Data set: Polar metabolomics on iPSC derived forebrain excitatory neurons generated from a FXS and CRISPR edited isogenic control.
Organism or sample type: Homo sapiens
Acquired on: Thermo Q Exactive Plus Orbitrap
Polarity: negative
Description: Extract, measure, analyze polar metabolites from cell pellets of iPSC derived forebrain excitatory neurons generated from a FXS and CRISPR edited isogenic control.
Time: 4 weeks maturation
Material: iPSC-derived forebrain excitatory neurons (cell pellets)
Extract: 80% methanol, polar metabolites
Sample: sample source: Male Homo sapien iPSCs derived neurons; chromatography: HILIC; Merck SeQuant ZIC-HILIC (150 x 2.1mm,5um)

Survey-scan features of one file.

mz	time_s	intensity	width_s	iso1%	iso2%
416.098	300	4.1e4	27	-	-
175.025	300	4.0e4	17	-	-
173.065	300	4.0e4	14	-	-
203.076	300	3.6e4	6	-	-
124.059	300	3.5e4	14	-	-
154.025	300	3.4e4	10	-	-
217.084	302	7.1e4	85	-	-
206.068	302	6.9e4	7	-	-
229.072	302	6.2e4	56	-	-
73.016	302	5.6e4	16	-	-
188.082	302	5.2e4	58	-	-
175.098	302	4.9e4	10	-	-
163.050	302	4.8e4	13	-	-
179.093	302	4.3e4	12	-	-
160.087	302	3.9e4	10	-	-
120.032	302	3.9e4	7	-	-
222.062	302	3.8e4	7	-	-
156.066	302	3.7e4	27	-	-
356.159	302	3.5e4	30	-	-
206.049	303	1.4e5	13	-	-
192.066	305	1.0e5	26	-	-
207.052	305	3.8e4	9	-	-
269.104	305	3.7e4	14	-	-
248.973	305	3.2e4	7	-	-
163.070	306	4.7e4	17	-	-
190.081	308	4.2e4	6	-	-
182.056	308	4.1e4	6	-	-
171.030	308	3.7e4	12	-	-
221.068	308	3.5e4	15	-	-
162.055	309	5.9e4	27	-	-
119.048	309	4.1e4	6	-	-
211.081	309	3.6e4	6	-	-
133.991	309	3.5e4	7	-	-
328.046	309	1.4e5	17	9	-
107.037	311	1.3e5	6	-	-
158.081	311	5.9e4	49	-	-
131.060	311	5.6e4	28	-	-
71.012	311	5.1e4	54	-	-
215.105	311	4.5e4	13	-	-
145.059	311	4.5e4	6	-	-
147.075	311	4.5e4	7	-	-
79.956	311	4.1e4	26	-	-
188.065	311	3.4e4	9	-	-
116.034	312	8.8e4	36	-	-
93.019	312	4.0e4	12	-	-
123.038	312	4.0e4	10	-	-
162.041	312	3.6e4	19	-	-
107.031	312	3.2e4	10	-	-
172.957	314	2.0e5	23	-	-
154.946	314	1.0e5	17	-	-
228.932	314	9.3e4	17	-	-
106.036	314	7.0e4	27	-	-
100.998	314	5.8e4	10	-	-
84.044	314	5.4e4	17	-	-
180.041	314	5.2e4	45	-	-
112.003	314	4.5e4	9	-	-
155.045	314	4.4e4	23	-	-
168.077	314	3.9e4	17	-	-
99.055	314	3.5e4	12	-	-
148.014	314	3.5e4	12	-	-
162.959	315	1.3e5	23	-	-
312.012	315	4.9e4	17	-	-
140.071	315	4.3e4	7	-	-
199.037	315	3.8e4	13	-	-
156.066	315	3.5e4	10	-	-
214.109	316	5.0e4	30	-	-
91.039	316	3.9e4	6	-	-
190.081	316	3.9e4	13	-	-
136.039	316	3.2e4	6	-	-
215.082	318	1.5e5	16	-	-
122.966	318	5.6e4	23	-	-
188.939	318	3.9e4	9	-	-
206.046	319	7.6e4	16	-	-
112.050	319	4.8e4	23	-	-
175.025	319	4.7e4	14	-	-
109.003	321	6.7e4	17	-	-
117.020	322	2.1e5	14	-	-
103.039	322	6.5e4	26	-	-
148.070	322	5.7e4	12	-	-
100.998	322	5.4e4	6	-	-
192.077	322	5.3e4	19	-	-
139.061	322	5.3e4	35	-	-
151.070	322	4.9e4	23	-	-
186.041	322	4.9e4	30	-	-
215.104	322	4.5e4	17	-	-
121.003	322	4.0e4	12	-	-
124.059	322	3.9e4	6	-	-
145.059	322	3.8e4	6	-	-
77.013	322	3.2e4	6	-	-
181.072	322	3.1e4	10	-	-
91.012	322	3.1e4	6	-	-
251.032	324	7.3e4	10	-	-
222.063	324	4.2e4	12	-	-
214.092	324	3.9e4	10	-	-
198.041	324	3.5e4	9	-	-
180.041	325	3.8e4	13	-	-
185.154	325	3.3e4	6	-	-
74.992	327	4.4e4	12	-	-
162.055	327	3.4e4	7	-	-
231.943	327	3.3e4	4	-	-
273.076	328	5.4e4	13	-	-
100.998	328	5.2e4	7	-	-
215.068	328	4.7e4	17	-	-
225.926	328	4.6e4	7	-	-
109.003	328	4.6e4	11	-	-
93.027	328	4.4e4	6	-	-
94.037	328	3.7e4	29	-	-
252.074	328	3.2e4	4	-	-
243.899	329	1.3e5	7	-	-
107.037	329	1.3e5	6	-	-
245.895	329	5.1e4	7	-	-
244.897	329	4.7e4	9	-	-
163.039	329	4.2e4	23	-	-
407.047	329	3.5e4	6	-	-
344.034	331	6.0e4	4	13	-
124.059	331	3.2e4	6	-	-
582.151	331	4.2e4	7	-	-
218.054	332	8.5e4	16	-	-
106.043	332	5.4e4	7	-	-
126.055	332	4.5e4	9	-	-
192.088	332	3.3e4	20	-	-
158.126	332	3.2e4	17	-	-
259.068	334	1.1e5	11	-	-
456.154	334	1.0e5	14	21	-
214.092	334	3.5e4	6	-	-
145.059	334	3.2e4	9	-	-
151.070	335	5.5e4	9	-	-
164.065	335	4.9e4	10	-	-
199.081	335	4.6e4	10	-	-
92.013	335	4.3e4	7	-	-
174.030	335	3.8e4	14	-	-
148.070	335	3.7e4	13	-	-
236.079	335	3.6e4	4	-	-
197.069	337	2.2e5	19	-	-
155.045	337	3.8e4	6	-	-
144.066	337	3.5e4	6	-	-
107.060	338	5.9e4	19	-	-
115.058	338	4.2e4	17	-	-
117.020	339	1.4e5	16	-	-
236.976	339	8.0e4	4	-	-
237.060	339	4.8e4	9	-	-
188.082	339	3.6e4	9	-	-
188.046	339	3.4e4	9	-	-
141.030	339	3.4e4	10	-	-
237.051	340	6.9e4	7	-	-
137.071	341	4.9e4	7	-	-
207.088	341	4.7e4	6	-	-
251.070	341	4.3e4	26	-	-
299.092	341	4.2e4	7	-	-
477.185	342	2.0e5	14	24	-
237.111	342	1.1e5	13	-	-
393.153	342	7.5e4	15	27	-
143.070	342	6.8e4	139	-	-
237.068	342	6.8e4	9	-	-
72.008	342	4.8e4	20	-	-
437.170	342	4.7e4	13	-	-
192.066	342	4.2e4	42	-	-
74.992	342	3.8e4	7	-	-
106.980	344	1.8e5	9	-	-
130.081	344	1.3e5	7	-	-
155.009	344	5.3e4	14	-	-
195.983	344	3.6e4	6	-	-
277.071	344	3.4e4	24	-	-
293.049	344	3.3e4	29	-	-
151.039	345	7.5e4	10	-	-
79.953	345	6.8e4	14	-	-
119.034	345	6.3e4	16	-	-
267.073	345	7.9e4	14	-	-
295.998	347	8.9e4	23	-	-
140.985	347	7.7e4	21	-	-
237.064	347	4.3e4	13	-	-
237.114	347	4.1e4	11	-	-
235.076	348	1.2e5	14	21	-
131.083	348	8.5e4	16	-	-
237.211	348	7.7e4	7	-	-
215.068	348	5.5e4	11	-	-
156.066	348	4.3e4	20	-	-
97.162	348	4.1e4	9	-	-
241.121	348	3.8e4	4	-	-
226.084	348	3.7e4	4	-	-
72.992	348	3.6e4	6	-	-
167.107	348	3.6e4	7	-	-
164.890	349	3.6e4	11	-	-
513.147	350	3.4e4	26	-	-
130.081	351	1.4e5	13	-	-
132.090	351	1.0e5	14	-	-
180.033	351	8.1e4	10	-	-
130.134	351	5.0e4	9	-	-
236.972	351	4.4e4	10	-	-
243.088	351	3.2e4	84	-	-
107.037	352	1.5e5	7	-	-
242.104	352	1.3e5	17	-	-
224.094	352	1.0e5	27	-	-
144.019	352	6.9e4	9	-	-
264.100	352	5.4e4	50	-	-
227.068	352	5.2e4	10	-	-
735.266	352	5.0e4	10	-	-
260.077	352	4.8e4	23	-	-
257.079	352	4.4e4	7	-	-
199.081	352	4.1e4	7	-	-
305.127	352	3.8e4	4	-	-
308.127	352	3.7e4	9	-	-
265.120	352	3.5e4	14	-	-
261.111	352	3.2e4	7	-	-
252.089	352	3.2e4	10	-	-
228.205	352	3.1e4	26	-	-
496.091	353	3.1e4	6	-	-
117.020	354	1.4e5	7	-	-
79.956	354	7.0e4	39	-	-
757.254	354	6.6e4	16	-	-
429.119	354	5.6e4	10	-	-
448.180	354	1.6e5	30	27	-
419.043	354	3.9e4	9	-	-
115.058	355	4.9e4	29	-	-
383.057	355	3.2e4	11	-	-
142.086	355	3.1e4	6	-	-
140.071	357	8.3e4	37	-	-
519.155	357	5.1e4	13	-	-
365.038	357	3.8e4	14	-	-
170.081	357	3.6e4	7	-	-
124.970	357	3.5e4	13	-	-
654.197	357	3.4e4	12	31	-
128.071	358	1.0e5	40	-	-
116.049	358	6.9e4	16	-	-
124.039	358	4.3e4	106	-	-
463.164	359	1.6e5	10	23	-
144.029	359	1.1e5	14	-	-
299.066	359	8.4e4	14	-	-
167.107	359	4.0e4	7	-	-
414.171	359	3.8e4	12	-	-
248.079	359	3.5e4	26	-	-
256.084	359	3.4e4	52	-	-
126.019	361	1.1e5	20	-	-
158.060	361	7.1e4	23	-	-
267.066	361	6.4e4	33	-	-
139.014	361	4.8e4	12	-	-
220.084	361	4.8e4	6	-	-
156.066	361	4.7e4	23	-	-
216.052	361	4.1e4	17	-	-
112.050	361	3.8e4	9	-	-
133.991	361	3.7e4	12	-	-
281.051	361	3.1e4	12	-	-
406.127	361	3.7e4	10	13	80
485.146	361	3.7e4	10	17	-
117.020	362	1.7e5	9	-	-
159.030	362	1.6e5	27	-	-
176.057	362	1.1e5	68	-	-
151.061	362	9.3e4	58	-	-
115.029	362	9.2e4	26	-	-
172.051	362	8.9e4	105	-	-
187.073	362	8.4e4	29	-	-
158.054	362	8.2e4	39	-	-
98.035	362	8.0e4	42	-	-
164.065	362	6.7e4	9	-	-
282.111	362	6.6e4	13	-	-
119.043	362	6.5e4	69	-	-
113.023	362	5.5e4	59	-	-
195.067	362	5.3e4	19	-	-
192.077	362	5.3e4	32	-	-
189.089	362	5.2e4	33	-	-
197.057	362	5.2e4	26	-	-
100.003	362	4.8e4	104	-	-
72.008	362	4.7e4	20	-	-
254.105	362	4.5e4	33	-	-
96.044	362	4.4e4	36	-	-
109.003	362	4.3e4	6	-	-
84.019	362	4.1e4	9	-	-
188.082	362	4.0e4	19	-	-
296.127	362	4.0e4	19	-	-
153.066	362	3.7e4	9	-	-
84.027	362	3.5e4	6	-	-
185.154	362	3.3e4	10	-	-
265.057	363	7.7e4	12	-	-
429.154	363	5.6e4	10	19	-
243.063	363	3.1e4	10	-	-
225.064	364	2.3e5	13	8	-
417.102	364	1.1e5	16	24	-
144.045	364	9.9e4	30	-	-
331.029	364	4.0e4	12	11	-
174.055	364	3.1e4	13	-	-
116.034	365	2.2e5	17	-	-
215.023	365	4.2e4	10	-	-
207.545	367	6.1e4	16	-	-
231.023	368	9.8e4	14	-	-
124.990	368	8.1e4	16	-	-
121.003	368	3.3e4	6	-	-
438.080	368	6.7e4	17	14	-
460.062	368	3.3e4	15	-	-
117.020	370	1.6e5	9	-	-
104.024	370	8.9e4	26	-	-
129.018	370	7.5e4	61	-	-
115.014	370	7.4e4	31	-	-
131.043	370	5.9e4	28	-	-
123.030	370	5.6e4	39	-	-
102.018	370	5.5e4	23	-	-
84.019	370	4.8e4	6	-	-
119.034	370	4.6e4	22	-	-
168.041	370	4.2e4	10	-	-
134.054	370	4.1e4	36	-	-
215.105	370	3.5e4	12	-	-
148.070	370	3.3e4	9	-	-
113.034	371	1.1e5	55	-	-
93.044	371	1.0e5	22	-	-
137.046	371	9.4e4	26	-	-
84.044	371	5.7e4	25	-	-
215.057	371	5.3e4	19	-	-
112.050	371	5.0e4	6	-	-
194.056	371	4.7e4	23	-	-
71.012	371	4.3e4	32	-	-
217.084	371	4.3e4	26	-	-
123.066	371	4.2e4	26	-	-
151.070	371	4.1e4	10	-	-
231.088	371	4.0e4	28	-	-
100.998	371	4.0e4	10	-	-
263.105	371	3.8e4	26	-	-
136.039	371	3.6e4	17	-	-
123.038	371	3.6e4	7	-	-
168.077	371	3.4e4	9	-	-
171.030	371	3.3e4	10	-	-
151.075	371	3.1e4	15	-	-
76.003	373	1.2e5	36	-	-
186.041	373	4.2e4	23	-	-
199.098	373	4.1e4	41	-	-
199.081	373	4.0e4	10	-	-
190.081	373	4.0e4	6	-	-
188.046	373	3.9e4	7	-	-
174.030	373	3.3e4	15	-	-
182.056	374	5.9e4	20	-	-
205.092	375	4.8e4	45	-	-
208.062	375	4.3e4	19	-	-
203.013	375	3.1e4	10	-	-
246.930	377	3.9e4	17	-	-
334.897	377	3.2e4	30	-	-
228.932	378	1.2e5	39	-	-
168.049	378	5.6e4	95	-	-
167.107	378	4.7e4	23	-	-
155.045	380	1.5e5	19	-	-
140.977	380	4.0e4	23	-	-
174.954	380	4.0e4	33	-	-
196.935	380	3.9e4	16	-	-
116.927	381	2.1e5	84	-	-
94.003	381	1.7e5	39	-	-
147.030	381	1.4e5	35	-	-
143.035	381	1.1e5	42	-	-
227.104	381	8.1e4	6	-	-
160.070	381	6.5e4	41	-	-
97.003	381	6.5e4	39	-	-
195.067	381	6.0e4	29	-	-
112.050	381	5.5e4	9	-	-
84.019	381	5.4e4	15	-	-
137.054	381	5.2e4	41	-	-
262.908	381	5.0e4	19	-	-
131.060	381	4.5e4	39	-	-
176.065	381	4.5e4	19	-	-
72.008	381	4.4e4	22	-	-
199.037	381	4.0e4	17	-	-
153.066	381	3.8e4	15	-	-
141.030	381	3.8e4	29	-	-
72.992	381	3.6e4	15	-	-
180.041	381	3.4e4	33	-	-
168.041	381	3.3e4	15	-	-
294.904	381	3.1e4	10	-	-
124.059	381	3.1e4	15	-	-
155.035	383	1.5e5	30	-	-
182.046	383	1.1e5	15	-	-
122.966	383	7.0e4	51	-	-
149.054	383	6.8e4	28	-	-
174.041	383	6.7e4	13	-	-
212.057	383	6.6e4	32	-	-
219.088	383	6.3e4	15	-	-
222.915	383	5.9e4	20	-	-
121.059	383	5.8e4	43	-	-
197.057	383	5.0e4	27	-	-
135.038	383	4.8e4	32	-	-
239.069	383	4.5e4	7	-	-
238.085	383	4.4e4	6	-	-
174.030	383	4.4e4	29	-	-
152.082	383	4.2e4	20	-	-
137.071	383	4.1e4	10	-	-
271.095	383	3.9e4	64	-	-
140.965	383	3.7e4	16	-	-
279.100	383	3.2e4	6	-	-
92.013	383	3.2e4	16	-	-
156.942	384	8.3e4	38	-	-
180.957	384	7.0e4	28	-	-
312.012	384	5.6e4	32	-	-
127.075	384	5.1e4	26	-	-
154.946	386	2.1e5	80	-	-
221.104	386	3.9e4	22	-	-
185.154	386	3.1e4	15	-	-
194.905	387	8.3e4	56	-	-
117.020	389	1.8e5	15	-	-
239.105	389	1.3e5	13	-	-
197.083	389	8.6e4	17	-	-
170.072	389	6.4e4	29	-	-
181.051	389	6.1e4	16	-	-
207.088	389	5.8e4	56	-	-
151.025	389	5.8e4	16	-	-
217.084	389	5.7e4	12	-	-
178.073	389	5.4e4	41	-	-
